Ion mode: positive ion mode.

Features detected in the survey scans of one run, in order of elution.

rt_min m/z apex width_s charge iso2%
3.26 696.361 2.6e4 2 - -
3.26 622.347 1.7e4 2 2 -
3.26 869.696 1.5e4 2 - -
3.26 579.801 1.5e4 2 1 -
3.26 869.441 1.4e4 2 1 -
3.26 580.468 1.3e4 2 - -
3.26 703.552 7.8e3 2 - -
3.26 869.193 7.7e3 2 1 -
3.26 703.351 7.6e3 2 - -
3.26 427.884 7.1e3 2 - -
3.26 633.333 6.8e3 3 2 -
3.26 703.751 5.3e3 1 - -
3.26 960.478 4.9e3 3 - -
3.26 259.203 2.3e4 2 - -
3.26 203.063 9.4e3 4 - -
3.26 641.321 6.3e3 2 2 -
3.27 423.274 1.1e4 2 2 -
3.27 828.513 9.8e3 2 - -
3.27 414.762 9.7e3 2 2 -
3.27 425.753 7.3e3 2 2 -
3.27 239.966 6.1e3 8 - -
3.27 833.467 5.2e3 2 1 -
3.29 631.342 8.3e3 2 - -
3.29 631.085 5.4e3 2 2 -
3.30 299.108 2.9e4 3 1 -
3.31 406.652 1.6e4 2 2 -
3.31 436.773 9.8e3 2 2 -
3.31 872.541 9.4e3 2 1 -
3.31 445.790 6.9e3 2 - -
3.32 447.765 9.3e3 2 2 -
3.32 285.131 2.1e4 2 1 -
3.32 714.729 7.0e3 3 - -
3.33 185.114 3.8e4 3 1 -
3.33 845.966 3.7e4 4 - -
3.33 846.270 2.4e4 4 - -
3.33 939.848 2.0e4 4 - -
3.33 779.698 7.1e3 3 - -
3.33 830.681 6.7e3 3 - -
3.33 857.470 6.5e3 3 - -
3.33 857.573 5.5e3 3 - -
3.33 849.962 5.1e3 4 - -
3.33 952.523 4.7e3 1 - -
3.33 830.837 4.5e3 2 - -
3.33 705.224 5.2e4 3 - -
3.33 846.068 3.6e4 4 - -
3.33 939.739 1.7e4 3 3 -
3.33 769.612 1.4e4 2 - -
3.33 705.561 1.3e4 5 - -
3.33 830.508 7.5e3 3 - -
3.33 849.860 7.0e3 3 - -
3.33 779.613 6.8e3 4 - -
3.33 772.604 6.5e3 2 - -
3.33 846.571 5.3e3 4 - -
3.33 664.746 5.2e3 2 - -
3.33 944.177 4.6e3 4 - -
3.34 705.310 3.8e4 3 - -
3.34 651.058 2.0e4 4 - -
3.34 705.473 1.9e4 2 - -
3.34 651.214 1.2e4 4 - -
3.34 939.625 9.6e3 2 3 -
3.34 247.083 7.4e3 3 - -
3.34 705.644 6.8e3 3 - -
3.34 651.362 5.4e3 4 - -
3.34 769.522 2.2e4 4 - -
3.34 858.409 1.0e4 2 - -
3.34 858.611 8.7e3 2 - -
3.34 858.207 7.5e3 2 - -
3.34 858.815 7.3e3 2 - -
3.34 715.846 5.6e3 2 - -
3.35 467.301 2.3e4 2 2 -
3.35 469.779 1.2e4 2 2 -
3.35 715.508 9.8e3 3 - -
3.35 458.787 8.7e3 2 - -
3.35 916.562 7.6e3 3 1 -
3.35 715.344 7.1e3 2 3 -
3.35 240.150 2.1e4 2 - -
3.35 921.519 4.7e3 2 1 -
3.36 490.274 5.3e3 2 2 -
3.36 940.183 1.4e4 6 - -
3.36 940.295 9.9e3 6 - -
3.37 942.397 5.9e3 2 2 -
3.37 663.858 1.2e4 2 - -
3.37 663.610 7.2e3 2 2 -
3.38 998.813 1.0e4 3 - -
3.38 998.941 6.8e3 2 - -
3.38 489.314 2.7e4 2 2 -
3.38 491.792 1.4e4 2 2 -
3.38 480.801 9.0e3 2 2 -
3.38 279.092 7.5e3 113 - -
3.38 960.592 6.7e3 2 1 -
3.39 830.458 1.9e4 3 - -
3.39 922.616 1.4e4 3 - -
3.39 922.730 1.3e4 3 - -
3.39 830.660 1.2e4 4 - -
3.39 922.842 7.7e3 3 - -
3.39 692.218 6.6e3 3 - -
3.39 922.951 5.0e3 2 - -
3.40 830.559 1.5e4 3 - -
3.40 922.507 1.4e4 3 - -
3.40 933.063 7.1e3 3 - -
3.40 932.823 4.9e3 3 - -
3.41 991.126 8.4e3 4 - -
3.41 991.435 6.0e3 2 - -
3.41 427.675 4.9e3 2 2 -
3.42 511.327 3.2e4 2 2 -
3.42 513.805 1.5e4 2 2 -
3.42 502.815 9.3e3 2 2 -
3.42 933.179 5.1e3 5 - -
3.42 764.603 7.0e3 3 - -
3.42 695.367 4.9e3 4 - -
3.42 812.416 4.6e3 2 - -
3.43 203.063 1.2e4 3 1 -
3.43 255.942 9.3e3 3 - -
3.45 533.340 3.6e4 2 2 -
3.45 535.816 1.9e4 2 2 -
3.45 524.825 7.5e3 2 2 -
3.45 721.178 6.9e3 2 - -
3.46 721.295 5.9e3 3 - -
3.46 811.197 4.8e3 2 - -
3.46 444.259 4.8e3 3 - -
3.46 615.699 4.6e3 3 - -
3.47 723.868 9.5e3 3 - -
3.47 723.666 8.1e3 2 - -
3.47 555.353 3.7e4 2 2 -
3.47 557.829 1.6e4 2 2 -
3.47 255.945 9.9e3 23 - -
3.47 197.172 9.1e3 220 - -
3.47 775.569 7.7e3 3 - -
3.47 546.843 7.7e3 2 2 -
3.47 573.281 4.9e3 2 1 -
3.48 723.798 1.1e4 3 - -
3.48 775.495 1.0e4 4 - -
3.48 678.630 5.2e3 2 - -
3.48 835.075 9.3e3 3 - -
3.48 272.933 6.8e3 39 - -
3.48 229.139 6.2e3 3 - -
3.48 835.230 5.1e3 4 - -
3.48 678.566 4.8e3 3 - -
3.49 687.711 2.6e4 3 - -
3.49 687.545 2.0e4 3 3 -
3.49 825.053 1.8e4 3 - -
3.49 825.251 1.6e4 3 - -
3.49 688.044 1.4e4 3 - -
3.49 824.852 1.3e4 3 1 -
3.49 825.452 9.3e3 3 - -
3.49 687.380 8.9e3 3 1 -
3.49 824.644 5.5e3 2 - -
3.49 825.655 5.1e3 3 - -
3.49 673.207 4.8e3 2 - -
3.50 687.371 7.4e3 4 1 -
3.50 577.367 3.8e4 2 2 -
3.50 579.844 1.7e4 2 2 -
3.50 331.209 8.0e3 4 - -
3.50 568.852 6.0e3 2 2 -
3.51 81.520 1.0e4 94 - -
3.52 298.044 3.7e4 1 - -
3.52 241.981 2.2e4 2 - -
3.52 198.941 1.4e4 1 - -
3.52 188.918 8.3e3 1 - -
3.52 101.949 6.1e3 93 - -
3.52 273.955 6.0e3 35 - -
3.52 231.907 5.1e3 19 - -
3.52 548.298 4.7e3 2 - -
3.53 599.379 3.0e4 2 2 -
3.53 601.857 1.5e4 2 2 -
3.53 657.752 8.6e3 2 - -
3.53 657.951 8.2e3 2 - -
3.53 658.156 5.7e3 3 - -
3.53 520.245 6.1e3 2 2 -
3.54 171.148 3.1e4 2 1 -
3.55 239.966 6.3e3 3 - -
3.55 621.392 2.6e4 2 2 -
3.55 623.870 1.2e4 2 2 -
3.55 612.875 4.9e3 2 2 -
3.56 678.573 1.1e4 2 - -
3.56 847.960 7.2e3 2 2 -
3.56 848.209 7.1e3 2 - -
3.56 678.372 6.5e3 2 - -
3.56 678.974 6.5e3 2 - -
3.56 678.771 9.7e3 2 - -
3.57 429.275 5.5e3 2 - -
3.58 643.406 2.1e4 2 2 -
3.58 645.881 1.0e4 2 2 -
3.58 436.600 5.4e3 2 - -
3.60 695.881 5.7e4 2 2 -
3.60 476.908 3.1e4 2 3 -
3.60 706.872 2.9e4 2 2 -
3.60 714.855 2.3e4 2 2 -
3.60 665.418 2.0e4 2 2 -
3.60 241.203 8.4e3 2 - -
3.60 667.899 7.8e3 3 2 -
3.60 725.846 7.6e3 2 - -
3.60 733.824 6.9e3 2 2 -
3.60 449.625 6.5e3 2 3 -
3.60 489.555 6.0e3 2 3 -
3.60 471.580 4.8e3 2 3 -
3.60 718.365 4.6e3 2 - -
3.61 613.341 1.5e4 2 2 -
3.61 443.944 4.8e3 2 - -
3.61 236.168 5.3e3 6 - -
